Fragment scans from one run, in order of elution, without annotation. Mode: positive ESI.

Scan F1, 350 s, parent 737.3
strong (>30%): 737.3
medium (5-30%): 437.1 184.0 397.1 368.2 302.0 609.6 312.8 588.0 369.2 732.5 393.1 65.9 531.8 681.3 325.2 378.8 525.1

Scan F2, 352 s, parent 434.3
strong (>30%): 434.3 328.2 169.0
medium (5-30%): 303.0 58.5 434.3 291.6 417.3 271.0 171.1 194.0 255.8 308.2 355.2 358.8 207.9 137.0 173.0

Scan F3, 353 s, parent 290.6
strong (>30%): 184.0 129.5 125.0 240.0 260.1 141.5 278.0 113.1 173.7 282.6 287.1 112.0 259.7 167.0 191.9 278.8 65.7 113.0

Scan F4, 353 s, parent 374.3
strong (>30%): 312.2 374.3
medium (5-30%): 356.2 313.2 336.8 268.3 309.0 290.1 273.8 194.9 95.0 311.8 102.1 105.0 132.1 146.1 291.9 129.0

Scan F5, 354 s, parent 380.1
strong (>30%): 136.0 123.0 283.9 157.5 271.1 121.0 264.9 330.0 165.0 192.0 262.9 147.0 166.0 330.8 231.7 250.9 180.0 102.9

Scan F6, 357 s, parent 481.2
strong (>30%): 184.0
medium (5-30%): 185.0 104.1 339.2 195.9 113.1 77.4 139.1 106.0 408.7 335.2 372.0 84.6 478.2 274.1 345.7 121.1 172.3

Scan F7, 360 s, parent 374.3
strong (>30%): 312.3 374.3
medium (5-30%): 150.1 313.3 258.9 193.1 228.9 279.8 312.3 88.1 102.1 297.0 356.3 356.8 101.1 200.1 64.2 127.0

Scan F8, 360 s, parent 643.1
strong (>30%): 283.0 643.2
medium (5-30%): 361.2 362.2 265.0 491.4 301.0 490.9 104.1 357.0 105.0 179.0 107.0 561.6 226.9 288.9 202.3 301.0

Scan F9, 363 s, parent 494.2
strong (>30%): 184.0 125.0
medium (5-30%): 104.1 236.1 157.1 81.6 366.7 163.1 133.5 401.1 87.7 190.0 149.0 491.2 54.1 129.1 186.0 185.0

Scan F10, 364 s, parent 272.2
strong (>30%): 270.2 136.9 254.2 158.1 223.9 154.9 209.0
medium (5-30%): 118.9 142.1 224.8 176.9 49.6 173.9 138.5 228.9 179.0 138.9 159.2

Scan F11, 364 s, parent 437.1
strong (>30%): 266.2 267.2 284.2 437.1 130.2 297.0 345.6 46.7 163.1 196.0 323.3 324.9 99.0 377.1 284.1 211.0 285.2 350.4

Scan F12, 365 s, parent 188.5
strong (>30%): 156.0 159.0 129.0 165.0 138.0 115.9 112.6 139.6 157.0 170.9 138.5 177.0 163.9 168.9 179.0 100.0 153.6 171.0

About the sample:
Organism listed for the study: Bryozoans and Tunicates
Acquired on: maXis
Study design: Benthic interaction samples (mostly bryozoans and tunicates) were collected from ARMS plates in Moorea.
Preparation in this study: Extracted with ethyl acetate and methanol; UPLC-MS/MS on a Bruker maXis qTOF.
Extract: ethyl acetate and methanol
Setting: ARMS plates, Moorea, Pacific Ocean
Method: UPLC-MS/MS qTOF maXis
Project: Moorea Interactions 2014 UPLC-MS/MS qTOF Maxis
Accession: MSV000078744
